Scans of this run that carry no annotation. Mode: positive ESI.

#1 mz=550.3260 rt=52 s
100.0831[100.00]
306.1385[52.44]
131.0244[42.87]
199.1619[17.98]
550.3253[16.85]
307.1421[14.18]
176.0865[8.95]
101.0868[7.70]
227.1598[7.37]
146.0936[6.60]
423.2224[6.27]
114.0638[6.01]
142.0630[5.82]
86.0652[5.55]
437.2369[5.24]
162.0705[4.33]
103.0265[4.04]
132.0277[3.71]
438.2387[2.57]
412.2231[2.22]

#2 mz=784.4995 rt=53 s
411.2545[100.00]
524.3422[81.30]
298.1653[66.94]
393.2438[60.89]
671.4135[47.58]
183.1295[47.17]
280.1534[47.02]
637.4279[45.34]
784.4989[42.58]
211.1271[38.01]
314.1978[34.47]
525.3461[26.00]
383.2597[25.37]
412.2572[24.41]
558.3286[23.51]
496.3466[23.00]
672.4174[21.02]
540.3163[20.29]
358.2046[19.74]
227.1597[19.67]
638.4325[18.59]
653.4026[18.53]
201.1060[15.77]
643.4176[15.67]
394.2458[15.59]
427.2867[15.36]
445.2393[14.45]
245.1147[14.16]
299.1682[14.16]
427.2290[13.75]
86.0656[13.45]
506.3317[13.04]
530.3329[12.99]
296.1853[12.81]
365.2480[12.44]
756.5031[11.62]

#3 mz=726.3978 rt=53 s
216.0852[100.00]
726.3977[61.28]
100.0831[49.12]
217.0889[14.84]
244.1181[11.82]
405.2321[9.94]
144.0781[8.20]
218.1219[6.74]
581.2865[4.62]
101.0869[3.56]
406.2352[3.23]
245.1226[2.22]
146.0934[2.20]
188.0877[2.19]
366.1002[2.03]
276.1466[2.01]

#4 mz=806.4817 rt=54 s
806.4816[100.00]
463.1482[10.47]
788.4706[3.05]
464.1498[2.94]
411.7189[2.38]
435.2698[2.34]
366.1008[2.20]
445.1371[1.88]
789.4713[1.78]
433.2515[1.17]
391.2373[1.14]
778.4829[1.13]
431.2279[1.08]
465.1615[1.08]
478.2891[1.07]
375.2052[1.04]
412.2229[1.01]
413.1951[0.96]
398.2337[0.88]
399.2140[0.87]
254.0802[0.86]
419.7066[0.82]
429.2196[0.80]
368.0958[0.79]
804.4957[0.77]
463.2526[0.76]
471.2278[0.76]
162.0713[0.75]
447.2349[0.74]
804.3874[0.71]
412.7252[0.69]
393.2604[0.68]
449.2487[0.66]
385.1895[0.64]
381.2004[0.63]
399.1114[0.63]

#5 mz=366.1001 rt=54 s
254.0804[100.00]
213.0746[88.28]
366.1015[61.87]
148.0022[60.30]
276.0649[59.81]
183.1660[40.41]
256.0772[35.96]
100.0829[34.94]
349.3135[30.86]
145.0767[23.63]
105.0414[20.67]
116.0261[19.03]
176.0483[18.57]
134.0730[17.64]
226.0815[17.22]
174.0493[16.30]
277.0683[15.83]
131.0620[15.66]
129.0210[14.90]
143.0618[14.55]
146.0935[14.15]
278.0611[14.09]
167.0651[13.79]
117.0435[13.21]
121.0387[13.10]
131.0226[12.81]
195.0623[12.68]
255.0847[12.57]
133.0390[12.34]
228.0793[12.23]
147.0933[12.16]
350.3170[12.05]
81.0023[11.93]
157.0792[11.93]
284.2798[11.93]
364.3145[11.82]

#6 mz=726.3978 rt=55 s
216.0854[100.00]
726.3971[61.04]
100.0831[48.68]
217.0890[16.03]
244.1190[12.26]
405.2332[11.33]
144.0787[9.10]
218.1217[5.68]
581.2819[3.71]
101.0866[3.60]
146.0940[2.97]
406.2369[2.82]
131.0248[2.56]
664.3634[2.52]
188.0883[2.30]
381.1961[2.09]

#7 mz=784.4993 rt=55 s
411.2543[100.00]
524.3407[90.14]
298.1649[65.23]
393.2445[62.26]
183.1295[49.44]
784.5012[44.95]
671.4125[43.02]
211.1275[41.19]
637.4285[37.45]
280.1541[29.81]
383.2586[29.59]
672.4150[29.32]
314.1971[29.13]
638.4277[27.44]
525.3445[25.34]
412.2600[24.24]
427.2835[23.79]
496.3480[23.77]
558.3318[22.33]
653.4046[20.24]
358.2060[18.70]
427.2299[18.10]
540.3159[17.33]
227.1600[17.15]
643.4211[15.56]
296.1870[15.36]
431.1394[13.77]
463.1452[13.73]
445.2407[13.53]
261.1476[13.29]
201.1056[13.09]
86.0651[12.84]
365.2458[12.84]
530.3336[12.84]
245.1146[12.27]
506.3297[11.88]

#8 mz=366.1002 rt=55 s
183.1659[100.00]
349.3140[45.12]
184.1514[21.51]
254.0803[17.02]
148.0025[15.53]
366.0994[13.82]
166.1382[12.67]
276.0657[11.82]
350.3167[8.81]
213.0736[8.76]
93.0406[7.27]
105.0417[6.94]
81.0383[6.80]
256.0774[6.72]
107.0569[6.08]
116.0256[5.94]
143.0629[5.51]
364.3123[5.47]
95.0563[5.24]
119.0600[5.10]
100.0833[4.73]
149.1100[4.55]
117.0425[4.44]
146.0938[4.42]
167.0636[3.93]
277.0663[3.93]
109.0736[3.79]
129.0448[3.58]
185.0766[3.56]
91.0241[3.50]
133.0769[3.50]
135.0557[3.42]
169.0753[3.38]
79.0215[3.36]
137.0352[3.30]
134.0717[3.28]

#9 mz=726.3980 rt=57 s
216.0854[100.00]
726.3981[63.57]
100.0831[48.07]
217.0886[14.94]
244.1182[11.25]
405.2324[10.89]
144.0791[9.38]
664.3679[8.18]
218.1219[6.56]
101.0863[4.23]
581.2876[4.10]
146.0946[3.30]
406.2348[2.90]
131.0245[2.86]
245.1209[2.48]
188.0879[2.47]
357.1948[2.47]
665.3707[2.34]

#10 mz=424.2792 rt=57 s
175.0915[100.00]
424.2795[83.25]
342.1973[23.41]
149.0373[19.90]
135.0563[19.07]
176.0940[14.44]
307.1590[11.98]
147.0936[10.33]
231.0655[9.58]
112.0845[9.51]
156.1154[7.32]
105.0412[6.98]
343.2012[6.36]
107.0207[6.13]
373.1151[5.27]
173.0762[5.06]
311.2263[4.95]
119.0596[4.77]
245.0810[4.43]
422.2419[4.42]
157.0788[4.35]
143.0615[4.00]
159.0961[3.96]
183.0984[3.73]
117.0427[3.59]
83.0545[3.51]
244.0958[3.51]
131.0606[3.41]
74.0273[3.39]
135.0932[3.31]
120.0555[3.27]
169.0804[3.21]
171.0968[3.09]
145.0770[3.06]
306.1158[3.06]
155.0638[3.05]

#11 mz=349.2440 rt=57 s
146.0945[100.00]
100.0833[74.66]
347.2484[17.50]
147.0965[13.94]
105.0419[12.07]
157.0796[11.90]
173.1113[11.55]
121.0749[11.45]
119.0592[11.15]
131.0610[9.97]
135.0564[9.08]
161.0756[8.52]
159.0952[8.34]
109.0736[7.95]
133.0767[7.56]
145.0775[7.47]
93.0401[7.35]
135.0931[6.70]
147.0585[6.67]
121.0382[6.40]
347.1189[6.40]
161.1134[6.22]
269.1773[6.13]
95.0560[6.12]
107.0579[5.94]
183.0961[5.73]
143.0612[5.39]
245.0797[5.28]
163.0918[5.15]
347.2086[5.15]
261.1364[5.14]
265.1640[5.12]
315.1830[5.05]
199.1291[4.89]
169.0776[4.71]
117.0438[4.33]

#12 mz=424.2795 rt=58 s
175.0917[100.00]
424.2790[95.95]
342.1974[27.03]
135.0564[26.25]
176.0947[14.44]
112.0846[11.48]
307.1587[11.01]
119.0586[8.44]
147.0939[7.89]
149.0360[7.86]
343.2046[6.60]
156.1165[6.30]
422.2434[5.98]
306.1181[5.74]
133.0399[5.04]
173.0762[5.03]
231.0647[4.82]
308.1634[4.55]
340.1589[4.20]
105.0421[4.15]
133.0768[4.03]
147.0578[4.03]
244.0939[3.75]
213.0731[3.72]
120.0575[3.68]
129.0450[3.57]
131.0600[3.47]
83.0546[3.42]
135.0921[3.41]
311.2273[3.36]
309.2148[3.31]
373.1124[3.28]
91.0240[3.15]
161.0741[3.14]
162.0693[3.06]
114.1000[2.91]

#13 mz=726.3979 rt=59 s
216.0854[100.00]
100.0829[71.68]
726.3997[59.28]
664.3701[45.46]
437.1882[21.00]
146.0937[15.82]
244.1181[15.66]
223.0048[14.25]
665.3749[13.82]
723.3977[12.29]
123.0910[12.21]
217.0889[11.93]
405.2323[10.56]
417.2158[10.01]
335.2116[9.50]
162.0708[8.59]
724.4079[8.59]
380.0841[8.56]
383.2184[8.56]
381.2036[8.48]
375.2099[8.36]
438.1891[8.36]
393.2568[8.24]
135.0553[8.16]
333.1935[7.85]
431.1431[7.81]
723.3423[7.50]
357.1954[7.34]
149.0359[7.18]
174.0717[6.99]
218.1166[6.87]
144.0789[6.75]
145.0786[6.71]
163.0877[6.56]
371.1729[6.51]
349.1912[6.28]

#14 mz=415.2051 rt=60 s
119.0593[100.00]
135.0559[16.89]
120.0634[12.32]
107.0578[10.05]
133.0406[4.85]
91.0240[4.14]
412.9817[4.11]
117.0428[3.24]
105.0415[2.89]
171.0056[2.80]
136.0576[2.22]
129.0425[2.21]
149.0732[2.16]
157.0798[2.08]

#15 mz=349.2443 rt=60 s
146.0942[100.00]
100.0832[72.85]
105.0418[13.10]
159.0956[12.35]
119.0594[11.89]
147.0965[10.94]
135.0566[9.70]
347.2457[9.44]
157.0789[9.08]
145.0769[8.65]
107.0578[8.61]
161.0747[8.43]
109.0734[8.15]
177.1084[8.15]
131.0608[8.01]
95.0557[7.79]
129.0456[7.53]
121.0745[7.51]
121.0392[7.08]
93.0389[7.00]
101.0858[6.58]
133.0753[6.52]
219.1206[6.52]
171.0961[6.18]
167.0865[6.08]
149.0747[6.02]
147.0573[5.86]
133.0387[5.57]
165.1069[5.39]
346.2448[5.23]
189.1083[4.99]
175.1263[4.95]
271.1936[4.93]
173.1121[4.91]
231.1218[4.83]
261.1352[4.83]

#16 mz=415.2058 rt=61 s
119.0592[100.00]
135.0562[17.46]
107.0575[11.38]
120.0621[9.03]
117.0426[4.51]
91.0241[4.08]
133.0405[3.74]
105.0401[3.49]
143.0617[3.04]
412.9826[2.89]
355.9076[2.81]
186.1651[2.74]
155.0639[2.66]
169.0802[2.45]
141.0472[2.28]
145.0770[2.14]
413.1838[2.14]
103.0247[2.10]
159.0935[2.08]
413.2318[2.04]
131.0598[2.03]

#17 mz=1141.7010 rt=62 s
564.3422[100.00]
578.3582[47.41]
437.2400[34.74]
565.3450[34.06]
114.1006[28.91]
579.3622[17.98]
306.1379[16.49]
438.2419[10.05]
566.3488[8.17]
100.0834[5.44]
142.0627[5.07]
307.1432[2.94]
580.3592[2.89]
115.1047[2.65]
600.3401[2.07]

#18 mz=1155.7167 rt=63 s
578.3581[100.00]
114.1007[57.76]
579.3610[37.92]
580.3642[8.45]
115.1044[4.46]
306.1375[4.08]

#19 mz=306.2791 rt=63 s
306.2799[100.00]
224.1965[12.56]
125.0818[9.50]
142.1100[4.28]
131.0240[3.33]
225.2000[2.34]
100.0836[1.45]
83.0543[1.31]
103.0253[1.04]
207.1687[0.95]
126.0841[0.70]

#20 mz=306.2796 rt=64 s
306.2798[100.00]
224.1964[13.24]
125.0816[9.63]
142.1104[5.58]
100.0831[2.03]
225.1997[2.00]
83.0538[1.75]
131.0240[1.54]
207.1686[1.09]
126.0847[0.56]

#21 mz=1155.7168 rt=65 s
578.3578[100.00]
114.1006[62.84]
579.3616[40.43]
580.3630[7.91]
115.1042[4.46]
306.1385[3.47]

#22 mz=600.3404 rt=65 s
600.3405[100.00]
277.1767[31.84]
328.1226[29.57]
164.0471[16.08]
114.1007[15.17]
346.1310[12.55]
131.0245[9.97]
154.0619[7.98]
278.1797[7.27]
329.1267[7.04]
295.1881[6.90]
487.2208[5.11]
306.1381[4.05]
347.1376[3.74]
162.0699[3.45]
146.0952[3.31]
597.2794[2.98]
132.0766[2.91]
182.0960[2.45]
115.1038[2.36]
359.2109[1.93]
159.0961[1.72]
165.0524[1.62]
132.0282[1.56]
307.1436[1.53]
597.3400[1.49]
580.3856[1.46]
155.0664[1.43]
135.0566[1.39]
598.3616[1.28]
598.2939[1.24]
520.3571[1.22]
147.0945[1.20]
163.0537[1.17]
182.0611[1.10]
488.2177[1.10]

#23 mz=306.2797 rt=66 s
306.2798[100.00]
224.1963[13.40]
125.0818[10.50]
142.1103[5.56]
100.0829[2.27]
225.1998[1.84]
83.0539[1.66]
207.1681[1.14]
131.0239[0.88]
126.0851[0.78]

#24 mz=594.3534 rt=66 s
114.1007[100.00]
158.0956[53.52]
306.1384[29.91]
131.0243[27.49]
168.0810[24.77]
594.3530[19.76]
210.1314[12.93]
140.0832[9.58]
115.1041[8.47]
307.1418[6.35]
182.1344[5.61]
159.0988[5.58]
211.1375[4.61]
289.2014[4.25]
86.0657[3.78]
176.0873[3.24]
169.0846[2.80]
132.0279[2.35]
228.1438[2.06]

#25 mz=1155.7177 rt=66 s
578.3574[100.00]
114.1007[60.25]
579.3607[37.06]
580.3633[8.43]
115.1043[5.67]
306.1383[3.10]

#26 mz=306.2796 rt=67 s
306.2797[100.00]
224.1963[13.55]
125.0817[10.35]
142.1104[5.55]
100.0832[2.09]
225.1992[2.02]
83.0540[1.45]
207.1682[0.99]
126.0851[0.89]
131.0244[0.72]

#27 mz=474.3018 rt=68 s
474.3024[100.00]
100.0831[94.24]
72.0470[36.43]
118.0599[34.57]
105.0426[8.40]
101.0864[7.97]
219.1604[6.49]
146.0940[5.94]
133.0768[4.32]
135.0550[3.99]
143.0625[3.72]
119.0598[3.52]
145.0756[3.30]
151.0533[3.30]
181.0821[3.19]
471.2281[3.12]
149.0372[3.07]
183.0960[3.04]
232.1387[2.98]
244.0967[2.87]
149.0732[2.81]
121.0377[2.76]
73.0501[2.67]
191.0856[2.64]
97.0359[2.61]
157.0786[2.61]
472.2468[2.55]
162.0699[2.35]
114.1006[2.26]
91.0247[2.23]
167.0648[2.23]
129.0453[2.07]
471.2907[2.01]
137.0239[1.98]
472.2989[1.95]
147.0956[1.92]

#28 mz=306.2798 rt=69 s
306.2797[100.00]
224.1963[13.16]
125.0816[10.91]
142.1102[5.68]
100.0832[2.02]
225.1993[1.80]
83.0541[1.55]
207.1676[1.06]
179.9734[0.90]
207.9711[0.81]
126.0844[0.73]
143.1127[0.50]

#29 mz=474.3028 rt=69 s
474.3021[100.00]
100.0831[55.08]
118.0599[41.26]
72.0472[40.31]
219.1581[6.54]
146.0942[6.07]
101.0848[5.81]
119.0592[4.20]
135.0559[3.36]
105.0417[3.33]
472.2772[3.12]
471.2583[3.10]
129.0662[2.92]
155.0625[2.54]
147.0938[2.38]
145.0783[2.33]
129.0433[2.26]
162.0712[2.19]
471.3140[1.98]
121.0744[1.92]
121.0370[1.91]
107.0211[1.90]
189.1084[1.86]
317.1540[1.82]
73.0504[1.81]
147.0579[1.80]
131.0606[1.77]
232.1355[1.77]
390.1766[1.74]
219.1008[1.72]
115.0485[1.64]
193.0830[1.61]
191.0891[1.57]
177.0723[1.55]
159.0941[1.52]
434.2581[1.51]

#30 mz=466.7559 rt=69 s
100.0831[100.00]
136.0371[56.01]
441.2518[51.37]
116.0438[36.57]
292.1610[34.96]
168.0270[25.37]
137.0223[24.00]
121.0383[22.05]
208.0614[16.78]
407.2303[16.66]
243.1554[16.02]
182.0976[15.80]
137.1085[15.19]
442.2538[12.72]
135.0562[11.38]
293.1651[9.81]
182.0441[9.39]
264.1099[8.69]
102.0266[8.61]
142.0087[7.90]
309.1937[7.68]
161.1112[7.60]
156.0780[7.59]
465.2208[7.31]
150.0702[7.07]
117.0452[6.60]
291.1775[6.59]
101.0862[6.48]
464.2660[6.43]
465.1613[6.43]
161.0391[6.33]
342.2073[6.21]
70.0316[6.09]
246.0987[5.94]
268.1611[5.80]
201.1050[5.36]

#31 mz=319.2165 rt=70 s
273.2083[100.00]
147.0934[59.28]
255.1966[53.37]
159.0952[20.30]
274.2114[18.92]
245.2105[15.52]
171.0962[14.15]
199.1295[13.77]
149.1099[12.37]
145.0777[12.05]
109.0731[11.75]
119.0588[11.38]
213.1476[10.95]
161.1107[10.83]
256.2004[10.54]
105.0410[10.08]
173.1123[9.86]
143.0613[9.07]
229.1779[8.75]
157.0795[8.73]
131.0605[8.50]
133.0753[5.84]
185.1128[5.73]
121.0741[5.45]
231.1953[5.41]
148.0982[5.38]
129.0439[5.30]
79.0217[4.98]
95.0548[4.95]
123.0898[4.86]
149.0741[4.64]
107.0581[4.60]
175.1280[4.46]
109.0373[4.29]
91.0234[4.11]
239.0917[4.01]

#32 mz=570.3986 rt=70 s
146.0943[100.00]
552.3874[58.35]
100.0830[24.83]
553.3914[20.31]
147.0975[10.75]
195.1195[7.10]
554.3958[4.64]
149.1096[4.51]
109.0734[4.43]
159.0951[4.35]
121.0753[3.95]
177.1077[3.93]
287.2252[3.51]
261.1356[2.95]
175.1276[2.93]
161.1104[2.90]
279.1465[2.76]
173.1114[2.71]
107.0569[2.68]
95.0559[2.62]
199.0796[2.42]
534.3765[2.39]
109.0373[2.34]
570.3998[2.18]
119.0592[2.14]
167.1223[2.13]
371.2483[2.01]

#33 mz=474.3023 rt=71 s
474.3023[100.00]
100.0829[56.98]
118.0593[45.87]
72.0474[43.48]
219.1581[5.83]
105.0405[5.01]
97.0357[4.24]
119.0617[4.11]
73.0517[3.44]
146.0953[3.43]
471.2659[3.43]
135.0565[3.20]
472.2542[3.18]
117.0427[3.02]
157.0806[2.75]
143.0616[2.68]
145.0768[2.59]
116.0439[2.51]
236.1106[2.51]
159.0934[2.48]
185.1130[2.46]
472.3407[2.43]
141.0462[2.41]
91.0232[2.40]
133.0761[2.28]
73.0325[2.22]
471.2330[2.19]
159.0585[2.12]
220.1634[2.12]
129.0630[2.03]
147.0576[1.93]
207.0848[1.90]
199.0939[1.86]
129.0452[1.83]
107.0570[1.80]
169.0759[1.75]

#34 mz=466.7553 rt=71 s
100.0833[100.00]
136.0373[75.83]
441.2545[71.44]
116.0440[59.96]
292.1614[49.49]
121.0385[38.72]
168.0269[34.55]
442.2536[26.90]
137.0219[23.33]
208.0610[22.66]
182.0981[19.80]
182.0431[19.12]
407.2314[18.80]
243.1553[18.58]
293.1658[14.81]
259.1026[14.61]
162.0698[13.96]
248.1147[13.56]
101.0865[13.49]
465.2513[13.00]
137.1081[12.92]
156.0783[12.46]
135.0562[11.49]
201.1056[11.00]
161.1123[10.89]
102.0264[10.38]
246.0974[10.30]
276.1663[10.25]
264.1075[10.03]
291.1761[9.77]
309.1873[9.60]
128.0816[9.36]
142.0094[9.03]
268.1594[8.76]
431.2345[8.74]
465.1671[7.53]

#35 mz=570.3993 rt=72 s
146.0944[100.00]
552.3879[57.13]
100.0831[23.36]
553.3911[20.26]
147.0970[10.38]
195.1197[7.90]
149.1098[5.95]
109.0741[4.28]
121.0750[4.16]
261.1355[3.95]
177.1078[3.91]
287.2247[3.82]
95.0562[3.82]
554.3946[3.78]
159.0956[3.29]
279.1455[2.91]
199.0785[2.84]
119.0586[2.82]
173.1122[2.70]
570.3982[2.66]
389.2614[2.56]
161.1106[2.53]
371.2511[2.50]
135.0562[2.47]
175.1280[2.46]
534.3795[2.40]
109.0366[2.30]
133.0770[2.29]
243.1249[2.17]
508.3984[2.07]

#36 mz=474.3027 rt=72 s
474.3018[100.00]
100.0830[48.07]
72.0472[40.41]
118.0600[38.50]
105.0415[5.81]
146.0944[5.30]
119.0614[4.10]
471.2224[3.40]
219.1590[3.08]
471.2696[3.08]
183.1039[3.00]
123.0537[2.82]
101.0869[2.79]
131.0611[2.79]
70.0313[2.70]
162.0752[2.59]
203.0872[2.56]
129.0437[2.49]
169.0799[2.38]
159.0969[2.37]
472.3242[2.37]
97.0371[2.28]
145.0770[2.27]
91.0251[2.26]
86.0662[2.23]
145.0422[2.22]
147.0588[2.17]
359.2067[2.15]
73.0501[2.11]
117.0426[2.06]
209.1162[2.01]
109.0377[1.98]
135.0562[1.84]
472.2259[1.77]
232.1412[1.76]
175.0899[1.75]

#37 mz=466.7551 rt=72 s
100.0831[100.00]
441.2526[57.37]
116.0437[39.45]
136.0375[32.45]
292.1609[32.03]
168.0270[30.44]
121.0386[29.25]
442.2547[18.05]
243.1555[17.82]
137.0230[17.61]
162.0693[12.65]
407.2319[12.59]
137.1086[12.56]
182.0983[12.54]
208.0634[12.54]
135.0563[11.07]
156.0797[11.07]
128.0821[10.16]
293.1620[9.12]
161.1118[8.60]
309.1864[7.96]
182.0458[7.71]
291.1771[7.46]
150.0676[6.80]
111.0895[6.63]
403.2018[6.13]
264.1090[5.89]
156.0244[5.87]
465.1626[5.62]
101.0867[5.55]
201.1066[5.53]
142.0087[5.51]
464.2629[5.51]
342.2060[5.45]
434.2456[5.41]
293.1364[4.93]

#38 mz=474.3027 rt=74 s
474.3024[100.00]
118.0594[45.70]
72.0476[43.41]
100.0833[42.21]
86.0659[5.94]
359.2115[4.88]
471.2663[4.73]
97.0363[4.39]
169.0800[4.30]
146.0955[3.92]
119.0639[3.79]
117.0437[3.71]
219.1561[3.68]
472.3147[3.54]
105.0402[3.46]
162.0691[3.35]
441.1419[3.18]
107.0580[3.07]
133.0742[3.02]
143.0639[3.00]
471.3103[2.95]
135.0548[2.87]
155.0618[2.82]
346.2129[2.82]
145.0394[2.80]
145.0762[2.77]
244.0966[2.72]
121.0379[2.65]
87.0490[2.62]
147.0570[2.62]
182.0951[2.52]
129.0456[2.44]
439.1383[2.44]
179.0661[2.34]
287.1487[2.34]
472.2373[2.32]

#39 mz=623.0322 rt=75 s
623.0317[100.00]
540.0043[91.62]
477.9857[35.47]
558.0159[28.05]
393.9643[20.77]
475.9901[20.09]
455.9833[17.90]
415.9676[12.91]
413.9713[12.65]
541.0067[10.48]
331.9446[10.20]
351.9512[7.55]
289.9323[6.78]
457.9808[6.34]
290.9163[4.34]
333.9403[4.23]
373.9569[4.22]
269.9240[3.94]
287.9358[3.90]
353.9479[3.86]
329.9486[3.75]
478.9860[3.75]

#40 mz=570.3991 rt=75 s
146.0944[100.00]
552.3873[57.57]
100.0833[23.84]
553.3909[19.81]
147.0965[9.97]
195.1198[5.99]
149.1091[5.34]
554.3934[4.96]
109.0733[3.93]
177.1078[3.92]
159.0952[3.87]
121.0753[3.76]
95.0556[3.70]
279.1479[3.70]
175.1285[3.69]
173.1125[3.63]
161.1111[3.62]
261.1339[3.03]
287.2251[3.01]
107.0576[3.00]
371.2493[2.86]
199.0799[2.60]
534.3786[2.58]
233.1371[2.37]
119.0586[2.29]
389.2600[2.20]
570.3990[2.16]
109.0374[2.14]
243.1226[2.13]

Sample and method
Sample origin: Moorena bouillonii
Instrument: impact HD
Study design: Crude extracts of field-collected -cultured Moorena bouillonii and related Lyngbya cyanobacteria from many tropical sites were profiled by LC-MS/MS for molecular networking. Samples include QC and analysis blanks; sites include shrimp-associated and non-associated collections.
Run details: latitude and longitude as deposited: 13.44 N, 144.64 E; shrimp association: nonshrimp; setting: Guam; extract: dichloromethane-methanol (2:1); material: cyanobacterial biomass
Dataset: Moorena bouillonii extracts
Tags: Cyanobacterium, Moorena bouillonii
Accession: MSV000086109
